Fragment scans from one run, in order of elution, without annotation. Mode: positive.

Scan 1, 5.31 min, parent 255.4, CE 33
```text
130.1; 100,
156.1; 14,
131.0; 7,
99.9; 1
```

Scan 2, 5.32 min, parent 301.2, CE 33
```text
245.1; 100,
255.3; 23,
246.1; 11,
171.0; 8,
283.4; 6,
282.6; 2,
171.9; 2,
284.3; 1,
256.4; 1,
189.1; 1
```

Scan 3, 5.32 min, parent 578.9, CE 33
```text
301.2; 100,
509.4; 2,
510.4; 1
```

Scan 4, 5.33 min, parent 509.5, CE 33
```text
259.0; 100,
203.2; 86,
347.3; 69,
184.9; 29,
348.3; 19,
491.5; 19,
453.4; 16,
490.8; 11,
440.4; 10,
391.6; 9,
492.3; 8,
463.3; 7,
401.4; 7,
329.3; 6,
433.8; 6,
204.1; 6,
260.2; 6,
472.0; 5,
477.5; 5,
441.5; 5,
403.3; 4,
195.0; 4
```

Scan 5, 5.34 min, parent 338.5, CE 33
```text
321.4; 100,
303.4; 63,
322.4; 9,
304.3; 7,
254.4; 7,
226.3; 6,
177.2; 5,
212.3; 5,
240.3; 5,
268.2; 5,
163.1; 4,
149.1; 4,
282.4; 4,
135.0; 4,
191.1; 4,
170.1; 4,
198.2; 4,
184.0; 3,
205.3; 3,
156.2; 3,
110.9; 3,
123.1; 3
```

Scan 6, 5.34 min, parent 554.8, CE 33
```text
311.4; 100,
270.4; 95,
298.3; 43,
283.4; 34,
312.5; 20,
271.4; 14,
299.4; 7,
288.5; 4,
284.4; 4,
244.5; 1,
316.6; 1
```

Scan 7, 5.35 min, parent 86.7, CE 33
```text
86.9; 100,
86.1; 6
```

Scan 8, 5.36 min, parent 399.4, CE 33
```text
299.2; 100,
199.0; 31,
300.4; 4,
225.1; 1,
143.0; 1
```

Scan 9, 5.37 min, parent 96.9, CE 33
```text
95.8; 100,
97.0; 26
```

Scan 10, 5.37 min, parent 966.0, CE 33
```text
681.5; 100,
687.6; 42,
682.6; 32,
688.6; 12,
803.8; 8,
519.5; 7,
804.7; 4,
525.5; 3,
405.3; 3,
520.4; 2,
347.3; 1
```

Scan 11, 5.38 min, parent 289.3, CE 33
```text
271.2; 100,
231.1; 18,
245.3; 6,
215.2; 5,
201.3; 4,
135.1; 4,
133.0; 3,
161.0; 3,
147.2; 3,
191.1; 3,
229.2; 3,
163.1; 2,
123.0; 2,
272.3; 2,
187.1; 2,
189.2; 2,
109.1; 2,
175.1; 2,
205.3; 2,
149.0; 2,
165.1; 2,
177.1; 2
```

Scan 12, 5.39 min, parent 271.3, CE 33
```text
215.1; 100,
201.2; 66,
187.2; 56,
229.2; 47,
147.1; 46,
161.2; 38,
173.1; 33,
177.1; 32,
189.1; 25,
163.2; 25,
159.1; 22,
149.1; 21,
118.9; 20,
133.1; 19,
175.3; 18,
243.2; 16,
121.1; 16,
123.1; 15,
135.1; 15,
108.9; 12,
94.9; 12,
145.1; 11
```

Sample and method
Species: Nicotiana tabacum
Method: LC-MS positive ion mode, Thermo LTQ
Material: leaf
Strain: White Burley
Study: M-CMV infected Nicotiana tabacum
Repository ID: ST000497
